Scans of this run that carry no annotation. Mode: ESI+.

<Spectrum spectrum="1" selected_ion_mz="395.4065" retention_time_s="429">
<productMz>145.100 159.116 133.101 147.117 143.085 105.070 131.085 201.165 173.131 247.243 107.086 255.209 157.100 95.085 129.069 241.196 275.273 187.149 213.165 287.270 123.115 117.070</productMz>
<int>999 839 464 418 388 383 380 372 296 293 290 285 277 274 266 266 252 250 236 233 212 209</int>
</Spectrum>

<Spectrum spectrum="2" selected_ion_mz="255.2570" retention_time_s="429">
<productMz>219.209 135.115 149.131 139.110 123.118 163.148 237.221 111.116 163.074 111.080 125.095 220.215 181.158 121.100 109.101 177.165 153.127 238.221 139.147 97.104 107.084 129.091</productMz>
<int>999 411 373 271 268 209 200 194 194 179 176 176 170 161 158 158 149 149 140 125 119 119</int>
</Spectrum>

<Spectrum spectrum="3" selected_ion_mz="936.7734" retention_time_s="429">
<productMz>626.344 485.219 385.131 339.143 133.088 919.661 177.114 403.147 349.109 213.163 307.270 800.367 166.097 920.670 933.577 239.149 427.150 889.498 190.131 462.293 485.718 109.105</productMz>
<int>999 867 779 676 632 573 543 543 529 426 411 411 397 397 397 382 382 382 367 367 367 353</int>
</Spectrum>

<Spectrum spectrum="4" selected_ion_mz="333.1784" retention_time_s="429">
<productMz>149.060 105.034 150.061 248.209 305.092 95.091 137.940 148.964 151.089 241.198 331.206 284.268 106.034 313.277 121.103 145.104 149.985 293.178 311.195 331.150</productMz>
<int>999 221 167 39 35 33 33 33 33 33 32 30 29 29 28 28 28 28 23 22</int>
</Spectrum>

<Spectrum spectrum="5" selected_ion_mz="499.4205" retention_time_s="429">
<productMz>497.360 490.854 482.382 493.335 142.088 261.108 177.092 133.085 357.247 496.430 154.090 492.366 144.074 491.859 496.367 469.353 155.122 384.245 142.024 121.102 207.102 245.142</productMz>
<int>999 226 197 133 101 101 89 87 87 85 73 73 71 71 69 59 57 57 55 53 53 53</int>
</Spectrum>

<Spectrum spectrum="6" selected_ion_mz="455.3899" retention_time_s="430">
<productMz>446.831 449.308 447.331 449.810 133.085 447.834 351.202 438.321 348.721 340.206 349.223 232.129 341.209 295.685 448.341 327.762 325.290 177.112 254.141 141.113 198.231 437.324</productMz>
<int>999 993 785 574 247 240 218 175 158 138 138 127 105 97 97 88 86 84 84 82 80 78</int>
</Spectrum>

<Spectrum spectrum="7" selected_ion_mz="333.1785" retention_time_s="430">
<productMz>149.060 105.033 150.064 151.069 311.186 329.192 177.137 191.001 195.148 106.034 287.236 125.092 293.180 285.047 308.090</productMz>
<int>999 349 183 95 76 71 64 56 56 54 54 51 49 46 46</int>
</Spectrum>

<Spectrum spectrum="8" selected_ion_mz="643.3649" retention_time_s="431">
<productMz>333.146 334.148 337.107 562.365 365.135 235.150 492.360 167.044 161.057 225.964 398.305 563.417 141.108 109.099 133.068 149.098 167.790 177.116 291.219 625.457 295.094 334.286</productMz>
<int>999 209 147 106 100 94 85 82 80 77 77 77 74 71 71 71 71 71 71 71 68 68</int>
</Spectrum>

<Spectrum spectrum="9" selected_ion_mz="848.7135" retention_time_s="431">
<productMz>831.604 832.606 178.115 285.277 133.085 221.142 177.112 219.127 397.239 833.614 175.096 636.384 329.306 845.519 309.189 265.159 373.333 117.091 267.179 369.221 573.336 139.150</productMz>
<int>999 468 365 356 265 265 253 174 174 170 166 166 158 158 153 149 145 141 137 133 133 116</int>
</Spectrum>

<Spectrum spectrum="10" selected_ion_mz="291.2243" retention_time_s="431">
<productMz>161.060 179.070 133.066 118.041 162.063 105.070 180.073 103.054 89.039 90.045 104.055 120.049 178.057 134.065 163.070 161.019 116.059 121.071 130.980 217.022 166.926 275.157</productMz>
<int>999 452 205 196 124 79 68 65 44 42 42 39 38 37 30 29 28 28 27 27 26 25</int>
</Spectrum>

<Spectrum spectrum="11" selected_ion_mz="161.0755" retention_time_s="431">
<productMz>133.064 105.033 118.041 134.068 89.046 90.044 91.053 104.988 125.101 113.072 92.055 101.951 89.033 103.053 117.934 126.967 151.071</productMz>
<int>999 547 207 184 107 92 92 92 92 88 84 84 73 73 73 73 73</int>
</Spectrum>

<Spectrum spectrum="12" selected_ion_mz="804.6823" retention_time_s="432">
<productMz>787.575 788.581 311.190 547.400 133.085 177.113 293.180 329.305 265.165 221.139 285.281 397.244 353.216 309.193 549.407 548.404 551.404 294.185 117.091 441.267 312.190 485.291</productMz>
<int>999 325 302 260 247 245 221 167 147 123 121 114 110 108 105 97 91 87 72 72 68 65</int>
</Spectrum>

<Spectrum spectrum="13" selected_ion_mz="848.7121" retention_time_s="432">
<productMz>831.605 133.085 177.113 330.310 844.533 293.178 592.465 832.620 582.871 807.994 316.824 659.467 591.321 765.322 115.074 243.129 439.034 577.187 107.091 308.141 353.217 374.243</productMz>
<int>999 813 813 745 609 559 542 542 491 491 474 457 440 440 423 423 423 423 406 406 389 389</int>
</Spectrum>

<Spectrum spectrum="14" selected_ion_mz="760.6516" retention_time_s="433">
<productMz>743.551 744.558 133.085 177.111 309.189 329.305 221.136 285.280 353.216 745.557 449.307 175.094 161.118 265.164 547.341 365.129 459.283 758.547 744.101 473.143 267.158 441.265</productMz>
<int>999 380 269 226 198 187 144 138 127 122 90 80 73 71 71 69 62 60 56 52 50 50</int>
</Spectrum>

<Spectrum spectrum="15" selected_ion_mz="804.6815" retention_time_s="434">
<productMz>311.190 787.577 547.403 293.175 788.583 329.299 487.312 133.081 285.270 591.350 312.201 757.448 333.138 337.104 444.043 567.383 574.357 327.152 119.084 342.200 355.280 371.226</productMz>
<int>999 957 903 807 739 616 616 534 534 465 424 397 383 369 369 356 356 342 328 328 328 328</int>
</Spectrum>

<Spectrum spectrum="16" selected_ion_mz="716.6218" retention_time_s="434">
<productMz>699.525 700.530 133.086 285.278 177.111 701.523 503.304 337.102 329.303 265.166 221.136 309.189 504.305 161.116 397.241 134.090 338.110 141.163 241.254 435.364 127.147 175.098</productMz>
<int>999 536 262 245 225 222 188 176 173 117 114 102 93 87 86 85 75 71 64 63 47 45</int>
</Spectrum>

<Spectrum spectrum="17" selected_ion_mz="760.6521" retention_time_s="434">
<productMz>743.553 744.550 177.110 133.086 285.279 745.559 117.092 373.316 534.429 131.078 309.189 757.471 191.047 390.145 615.842 714.920 754.764 235.196 488.234 134.091 260.965 297.321</productMz>
<int>999 426 154 134 131 101 96 93 81 76 76 73 71 66 66 66 66 63 63 61 61 61</int>
</Spectrum>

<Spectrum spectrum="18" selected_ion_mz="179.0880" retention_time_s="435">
<productMz>161.059 133.065 162.063 89.039 118.042 103.055 163.064 134.067 137.061 131.049 121.030 105.072 109.067 116.057 120.056 163.148 102.048</productMz>
<int>999 260 219 108 84 80 47 44 38 30 27 24 24 24 22 22 19</int>
</Spectrum>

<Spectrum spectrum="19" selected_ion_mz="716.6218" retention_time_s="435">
<productMz>699.526 700.529 133.085 177.112 285.278 701.524 241.249 337.103 265.166 329.304 503.312 221.140 309.190 117.092 327.198 135.102 365.138 611.456 134.088 175.096 435.357 461.382</productMz>
<int>999 354 331 228 157 154 127 121 107 99 98 88 83 72 70 61 60 59 57 57 56 54</int>
</Spectrum>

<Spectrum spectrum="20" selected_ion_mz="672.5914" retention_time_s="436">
<productMz>655.500 656.505 133.086 177.111 459.279 285.279 221.140 329.304 657.502 265.163 309.192 353.215 241.252 567.440 611.452 523.408 397.242 222.137 159.113 327.198 319.189 267.179</productMz>
<int>999 432 171 167 139 135 129 115 114 100 95 93 64 58 54 50 49 43 42 42 39 38</int>
</Spectrum>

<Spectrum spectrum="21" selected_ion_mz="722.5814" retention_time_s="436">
<productMz>365.135 719.552 718.562 466.210 207.793 109.113 133.084 429.249 719.454 261.019 720.559 671.459 261.109 295.706 405.200 514.356 719.382 329.303 343.264 553.348 701.514 177.090</productMz>
<int>999 519 466 426 399 373 373 360 360 333 333 320 306 306 306 306 306 293 293 293 293 280</int>
</Spectrum>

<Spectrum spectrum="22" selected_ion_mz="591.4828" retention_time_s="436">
<productMz>411.363 412.365 511.204 429.374 369.311 589.428 251.143 187.151 142.097 149.093 213.161 338.086 430.362 107.050 131.082 133.082 173.130 267.155 303.187 346.180 431.389 449.261</productMz>
<int>999 288 199 140 122 110 65 63 61 59 59 59 59 56 56 56 56 56 56 56 56 54</int>
</Spectrum>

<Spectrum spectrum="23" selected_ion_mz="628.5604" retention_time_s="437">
<productMz>611.473 612.477 285.279 415.255 329.305 177.112 613.481 221.135 133.088 309.194 117.090 373.329 265.164 241.250 175.094 223.157 330.308 523.416 568.438 479.403 397.250 95.950</productMz>
<int>999 391 235 168 130 127 112 104 102 94 57 39 38 35 33 32 32 32 32 31 29 28</int>
</Spectrum>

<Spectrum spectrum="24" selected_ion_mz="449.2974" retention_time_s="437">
<productMz>369.298 370.302 151.093 135.043 371.312 413.314 163.143 319.160 121.104 255.240 348.313 225.220 329.184 332.236 347.319 411.363 129.053 303.203 102.063 159.118 329.220 333.280</productMz>
<int>999 348 84 66 59 52 46 46 44 44 44 43 43 43 43 43 41 41 39 39 39 39</int>
</Spectrum>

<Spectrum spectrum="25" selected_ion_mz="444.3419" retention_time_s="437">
<productMz>347.315 151.098 348.319 285.272 442.380 135.127 138.099 442.348 227.221 299.262 427.350 113.133 441.322 442.239 138.984 141.115 271.174 442.316 192.066 313.277 350.323 149.088</productMz>
<int>999 231 204 95 87 78 66 63 61 61 58 56 56 56 53 53 53 53 51 51 51 49</int>
</Spectrum>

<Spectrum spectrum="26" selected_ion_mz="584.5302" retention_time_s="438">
<productMz>567.445 568.448 177.113 371.222 221.139 285.276 133.086 265.164 329.303 372.231 569.450 197.224 523.417 141.161 241.253 178.113 435.369 354.219 134.091 330.311 90.062 570.454</productMz>
<int>999 336 189 169 142 126 121 108 102 78 74 61 59 54 51 40 40 38 37 37 30 29</int>
</Spectrum>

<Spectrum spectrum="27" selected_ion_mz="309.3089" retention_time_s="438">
<productMz>161.097 135.044 118.077 245.222 105.068 177.053 293.283 146.071 203.102 125.061 168.066 182.166 167.142 153.130 123.117 121.108 135.116 101.039 115.057 119.088 169.114 187.105</productMz>
<int>999 652 429 239 212 206 206 195 190 163 152 141 136 130 125 119 119 109 109 109 109 109</int>
</Spectrum>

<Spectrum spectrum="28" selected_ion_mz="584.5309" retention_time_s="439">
<productMz>567.447 568.449 285.279 133.086 371.226 177.113 329.306 569.444 221.138 265.163 523.427 286.281 330.309 435.364 197.226 241.249 141.167 239.151 134.094 372.235 250.091 309.194</productMz>
<int>999 288 219 186 141 121 101 100 73 58 52 49 47 39 37 37 32 30 29 28 27 25</int>
</Spectrum>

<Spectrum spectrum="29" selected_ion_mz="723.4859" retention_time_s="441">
<productMz>250.086 232.076 365.135 366.139 233.080 251.089 204.080 205.082 362.211 203.072 105.033 544.306 177.073 252.089 721.314 395.358 361.264 365.265 262.054 319.190 400.160 167.142</productMz>
<int>999 612 562 166 142 136 130 92 81 55 50 39 35 33 32 30 29 29 27 25 25 24</int>
</Spectrum>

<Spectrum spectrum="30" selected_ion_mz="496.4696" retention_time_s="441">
<productMz>479.395 480.397 283.175 133.085 177.112 285.279 481.400 329.303 284.179 286.280 414.327 413.321 239.148 221.138 241.254 197.228 265.166 117.091 178.117 330.306 391.340 134.092</productMz>
<int>999 237 202 166 131 121 49 47 39 30 29 27 25 24 24 18 18 18 15 14 13 13</int>
</Spectrum>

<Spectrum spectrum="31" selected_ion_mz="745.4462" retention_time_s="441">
<productMz>384.194 385.196 337.097 251.087 381.280 743.591 204.083 144.074 158.103 152.155 175.136 232.069 249.118 469.353 252.096 233.085 272.069 395.354 445.284 643.451 651.379 285.188</productMz>
<int>999 248 197 103 100 86 83 80 68 66 66 66 66 66 63 60 60 60 60 60 60 57</int>
</Spectrum>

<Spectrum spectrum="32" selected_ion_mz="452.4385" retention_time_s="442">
<productMz>435.368 239.148 133.086 436.372 177.113 285.278 413.377 329.308 437.375 221.135 240.153 241.248 134.093 195.121 395.364 151.098 391.344 197.228 438.371 111.117 286.283 127.148</productMz>
<int>999 349 232 226 100 67 58 56 56 49 39 35 27 25 24 24 22 19 19 19 17 17</int>
</Spectrum>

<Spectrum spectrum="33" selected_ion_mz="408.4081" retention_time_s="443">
<productMz>391.341 195.123 392.345 177.113 133.087 393.346 285.280 196.125 241.253 127.147 197.227 151.096 286.276 134.087 319.196 347.324 115.080 160.117 251.203 141.162 156.184 126.135</productMz>
<int>999 390 180 123 109 63 61 54 32 24 24 22 22 20 19 18 17 15 15 15 15 14</int>
</Spectrum>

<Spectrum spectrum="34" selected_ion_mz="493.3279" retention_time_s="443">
<productMz>413.325 479.396 414.329 480.388 415.330 135.117 329.307 493.333 239.152 285.279 392.346 491.330 227.173 177.109 237.161 257.227 391.350 133.088 153.091 297.191 327.267 209.061</productMz>
<int>999 332 321 140 104 93 90 90 84 79 79 77 72 66 63 63 63 61 61 61 61 59</int>
</Spectrum>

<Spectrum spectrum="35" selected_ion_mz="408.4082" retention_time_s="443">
<productMz>391.341 195.124 392.345 133.085 177.112 285.280 393.345 197.227 347.318 241.249 196.124 127.145 303.284 111.116 141.164 394.352 107.072 151.100 329.307 134.086 391.286 197.129</productMz>
<int>999 307 244 178 69 65 38 29 27 22 20 19 18 17 17 15 14 13 12 12 12 12</int>
</Spectrum>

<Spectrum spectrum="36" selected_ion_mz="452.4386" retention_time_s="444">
<productMz>435.367 436.370 239.150 133.086 177.108 240.154 285.277 197.234 178.115 433.208 263.096 391.335 237.155 221.148 373.271 111.043 119.093 127.142 227.146 329.307 137.096 145.073</productMz>
<int>999 304 269 156 109 92 79 57 48 48 47 46 41 39 39 37 37 36 36 36 34 34</int>
</Spectrum>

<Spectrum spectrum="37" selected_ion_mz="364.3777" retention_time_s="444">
<productMz>151.097 347.315 133.086 348.315 203.073 152.099 285.284 127.151 232.076 204.082 197.227 250.089 243.094 287.277 349.317 165.080 107.068 176.059 221.222 117.092 118.088 151.164</productMz>
<int>999 760 302 179 99 89 86 69 62 55 52 52 50 49 46 43 38 37 37 35 35 35</int>
</Spectrum>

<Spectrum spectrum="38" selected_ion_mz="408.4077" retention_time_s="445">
<productMz>391.342 195.124 392.349 133.086 177.111 365.132 155.182 394.349 285.278 393.358 196.132 285.248 320.170 281.023 325.167 115.055 155.105 370.311 151.090 205.122 265.193 267.162</productMz>
<int>999 669 439 351 170 148 112 112 109 97 85 85 82 79 79 76 76 76 73 73 73 73</int>
</Spectrum>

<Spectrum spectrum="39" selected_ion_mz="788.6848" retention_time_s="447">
<productMz>173.152 771.569 231.197 115.114 232.197 463.357 233.180 289.235 447.317 479.374 273.170 135.122 177.164 184.075 192.165 258.127 407.356 463.282 109.062 117.094 131.087 161.098</productMz>
<int>999 431 401 372 372 343 313 313 294 284 245 235 235 235 235 235 235 235 225 225 225 225</int>
</Spectrum>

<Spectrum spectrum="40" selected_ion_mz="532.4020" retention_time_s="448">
<productMz>435.368 452.392 436.368 453.402 437.369 529.372 454.407 119.086 199.129 275.147 327.242 281.242 392.225 238.989 286.274 313.136 159.115 239.149 439.359 101.067 163.148 179.075</productMz>
<int>999 478 345 138 126 112 78 62 62 62 62 59 59 57 57 57 55 55 55 52 52 52</int>
</Spectrum>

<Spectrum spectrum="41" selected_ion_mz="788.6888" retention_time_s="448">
<productMz>337.088 173.154 289.236 231.851 185.989 115.117 405.299 771.947 293.208 559.269 233.142 347.279 446.229 556.364 584.893 786.556 123.039 338.106 389.242 407.079 511.230 733.589</productMz>
<int>999 945 891 729 675 648 648 648 621 621 594 594 594 594 594 594 567 567 567 567 567 567</int>
</Spectrum>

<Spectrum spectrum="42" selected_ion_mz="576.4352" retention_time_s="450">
<productMz>496.421 479.395 337.105 480.394 261.110 365.136 497.421 221.130 262.106 501.380 309.277 338.101 283.176 310.226 569.384 435.359 491.372 560.386 140.149 148.089 196.096 239.122</productMz>
<int>999 482 405 220 201 169 153 140 128 121 118 99 96 96 86 83 83 83 80 80 80 80</int>
</Spectrum>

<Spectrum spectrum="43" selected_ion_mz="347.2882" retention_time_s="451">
<productMz>307.190 165.094 275.170 238.114 256.140 297.195 345.233 169.122 211.206 343.205 107.042 125.064 328.279 325.200 343.778</productMz>
<int>999 657 657 605 605 578 578 552 552 552 500 500 500 473 394</int>
</Spectrum>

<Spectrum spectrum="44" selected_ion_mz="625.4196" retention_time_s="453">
<productMz>545.401 546.406 547.405 623.444 261.111 545.521 367.962 443.268 293.203 295.194 469.254 103.074 127.111 175.114 346.239 455.301 126.100 472.235 548.412 113.091 147.116 191.182</productMz>
<int>999 511 162 47 44 39 36 32 30 30 30 29 29 29 29 29 28 28 28 27 27 26</int>
</Spectrum>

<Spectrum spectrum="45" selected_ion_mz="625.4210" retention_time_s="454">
<productMz>545.404 546.406 547.415 121.063 543.440 281.129 548.413 623.471 542.463 175.132 225.050 292.167 298.217 295.165 524.425 179.064 209.053 297.157 477.273 125.988 203.153 353.166</productMz>
<int>999 430 111 56 56 53 51 51 49 46 44 44 43 41 41 39 39 39 39 37 37 37</int>
</Spectrum>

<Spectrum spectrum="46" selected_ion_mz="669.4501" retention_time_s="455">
<productMz>589.428 283.265 590.431 347.253 591.441 653.472 667.481 348.260 177.111 584.463 111.119 282.347 588.481 99.083 284.267 339.732 586.481 216.144 569.445 192.184 305.151 514.364</productMz>
<int>999 480 296 132 116 110 85 80 76 74 51 51 51 49 49 49 49 47 47 45 45 45</int>
</Spectrum>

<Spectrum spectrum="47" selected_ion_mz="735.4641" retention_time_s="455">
<productMz>615.445 633.449 634.462 616.448 635.456 287.153 117.090 239.087 636.479 732.589 347.251 365.127 243.121 617.445 731.561 175.132 732.466 121.078 272.036 514.247 603.856 733.440</productMz>
<int>999 207 191 182 144 131 106 103 98 93 90 84 79 79 79 74 74 71 71 71 71 71</int>
</Spectrum>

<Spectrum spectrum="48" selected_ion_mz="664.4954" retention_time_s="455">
<productMz>584.476 585.474 589.427 567.453 337.107 338.104 586.485 568.460 347.255 437.327 661.492 339.111 621.331 441.270 312.211 133.084 403.145 294.135 661.375 337.245 455.347 553.993</productMz>
<int>999 373 334 295 292 221 195 185 123 114 107 94 88 84 81 78 78 75 75 71 71 71</int>
</Spectrum>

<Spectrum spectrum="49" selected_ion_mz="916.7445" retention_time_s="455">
<productMz>309.279 310.282 545.961 677.984 789.989 900.635 321.923 565.968 319.938 133.084 311.292 563.970 566.947 769.965 433.939 791.003 899.633 109.109 247.935 491.323 91.052 115.014</productMz>
<int>999 405 204 194 181 162 129 104 102 97 92 90 80 80 77 67 67 65 65 65 62 62</int>
</Spectrum>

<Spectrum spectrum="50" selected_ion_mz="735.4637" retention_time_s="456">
<productMz>615.447 616.449 635.458 634.456 337.120 571.427 655.490 617.454 365.142 287.146 731.572 391.278 392.276 309.137 733.635 239.085 656.505 265.151 618.447 636.457 631.449 106.028</productMz>
<int>999 371 287 203 138 138 138 122 111 97 97 95 92 89 84 81 81 79 79 79 76 70</int>
</Spectrum>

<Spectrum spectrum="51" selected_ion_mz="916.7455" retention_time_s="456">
<productMz>309.278 677.972 789.988 310.279 321.922 565.958 248.919 451.955 899.619 433.940 256.968 657.959 453.955 431.943 779.418 250.920 566.963 913.488 319.938 254.971 563.950 566.030</productMz>
<int>999 649 569 372 349 246 215 211 211 206 193 184 179 175 170 152 148 148 130 121 121 121</int>
</Spectrum>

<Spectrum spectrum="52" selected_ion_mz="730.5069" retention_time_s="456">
<productMz>633.455 634.460 635.464 615.441 287.147 337.102 365.134 727.487 711.484 145.020 170.075 713.586 277.093 386.700 714.680 163.113 605.391 726.567 233.060 268.265 333.204 339.289</productMz>
<int>999 612 165 150 87 83 74 64 51 49 49 49 47 47 47 45 45 44 42 42 42 42</int>
</Spectrum>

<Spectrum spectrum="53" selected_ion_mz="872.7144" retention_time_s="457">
<productMz>309.278 310.283 856.611 855.613 868.482 870.653 869.462 353.218 336.294 364.184 530.383 205.204 251.213 295.138 868.554 375.221 595.328 854.553 867.617 105.082 207.117 397.278</productMz>
<int>999 310 114 111 108 91 88 81 76 73 68 66 66 63 63 61 61 61 61 58 58 58</int>
</Spectrum>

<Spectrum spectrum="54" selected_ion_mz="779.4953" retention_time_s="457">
<productMz>659.474 678.482 679.489 677.483 365.152 660.472 201.100 287.151 479.346 163.108 164.125 675.460 444.768 499.351 527.382 680.499 747.522 424.315 435.311 283.153 390.710 437.293</productMz>
<int>999 488 315 303 208 184 178 173 155 149 149 149 143 143 143 143 143 137 137 131 131 131</int>
</Spectrum>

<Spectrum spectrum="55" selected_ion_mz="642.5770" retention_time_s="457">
<productMz>625.489 265.160 626.500 639.458 637.459 135.048 177.110 415.249 639.412 640.490 133.088 597.463 145.063 180.087 597.837 467.838 599.345 144.076 364.275 524.812 601.308 219.189</productMz>
<int>999 939 835 805 746 582 582 522 507 492 432 432 417 417 417 402 402 388 388 388 388 373</int>
</Spectrum>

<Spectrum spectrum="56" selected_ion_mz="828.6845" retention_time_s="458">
<productMz>309.278 173.153 310.281 289.239 117.093 811.581 825.963 175.142 353.297 825.460 174.156 405.316 231.195 309.222 465.351 441.366 441.229 225.162 463.359 812.571 95.084 135.113</productMz>
<int>999 537 274 229 222 188 157 147 137 133 130 130 120 120 113 110 106 103 103 103 99 99</int>
</Spectrum>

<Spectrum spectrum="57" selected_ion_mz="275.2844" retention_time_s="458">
<productMz>257.247 258.252 111.118 248.165 139.109 231.878 186.931 201.190 145.117 91.060 135.114 173.156 216.205 188.175 174.162 187.159 206.182 91.105 259.243 147.121 273.152 103.078</productMz>
<int>999 302 162 109 98 95 91 91 88 84 84 84 84 81 77 77 77 74 74 70 70 67</int>
</Spectrum>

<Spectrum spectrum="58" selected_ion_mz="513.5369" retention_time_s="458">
<productMz>257.247 239.238 258.250 240.241 109.103 221.224 511.339 453.338 510.390 191.180 133.100 217.186 263.167 111.082 123.117 275.262 95.085 177.088 510.350 175.111 285.194 435.358</productMz>
<int>999 899 210 119 108 95 91 80 77 70 68 68 61 57 57 55 50 50 45 43 43 39</int>
</Spectrum>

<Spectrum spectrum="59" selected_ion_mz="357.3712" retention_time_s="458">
<productMz>163.075 105.034 321.318 295.195 237.223 147.116 303.305 205.194 141.113 265.254 284.241 313.205 101.061 209.191 149.136 247.207 95.086 175.150 217.194 241.213 314.302 321.138</productMz>
<int>999 397 309 131 128 125 125 106 100 100 91 91 84 84 81 81 78 78 78 78 78 78</int>
</Spectrum>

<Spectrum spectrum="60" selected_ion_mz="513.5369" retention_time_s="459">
<productMz>257.247 239.236 511.346 240.239 510.350 258.250 275.258 221.227 371.252 313.270 109.102 495.353 165.165 285.206 456.312 481.422 137.134 166.182 123.042 139.075 347.216 355.265</productMz>
<int>999 902 337 304 212 197 158 144 127 84 82 82 80 78 78 76 74 72 70 68 64 60</int>
</Spectrum>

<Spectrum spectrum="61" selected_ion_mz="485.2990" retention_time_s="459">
<productMz>482.364 142.938 213.109 313.275 441.226 209.120 297.256 231.122 483.375 293.215 433.371 483.321 483.412 443.213 375.263 131.087 247.167 125.061 444.324 133.093 267.269 268.160</productMz>
<int>999 753 650 626 602 444 309 301 285 270 262 262 254 246 230 222 206 198 198 190 190 190</int>
</Spectrum>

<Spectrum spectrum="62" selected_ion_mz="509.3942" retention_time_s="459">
<productMz>257.249 507.366 239.237 427.337 209.156 177.110 197.074 283.174 507.325 327.227 256.213 371.256 507.295 147.117 506.352 354.251 471.361 383.308 455.313 504.326 163.095 111.120</productMz>
<int>999 835 805 622 550 448 448 438 438 428 408 397 387 377 347 326 326 296 296 296 275 265</int>
</Spectrum>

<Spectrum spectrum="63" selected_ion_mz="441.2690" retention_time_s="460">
<productMz>439.318 438.792 147.116 423.360 133.103 219.177 215.177 433.850 133.086 421.342 200.019 228.127 415.224 273.067 273.229 367.306 143.080 163.107 287.240 310.160 142.938 169.094</productMz>
<int>999 407 361 333 324 324 315 268 259 259 250 250 241 231 231 231 222 222 222 222 213 213</int>
</Spectrum>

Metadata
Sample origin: Homo sapiens
MS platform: maXis
Material: skin swab
Title: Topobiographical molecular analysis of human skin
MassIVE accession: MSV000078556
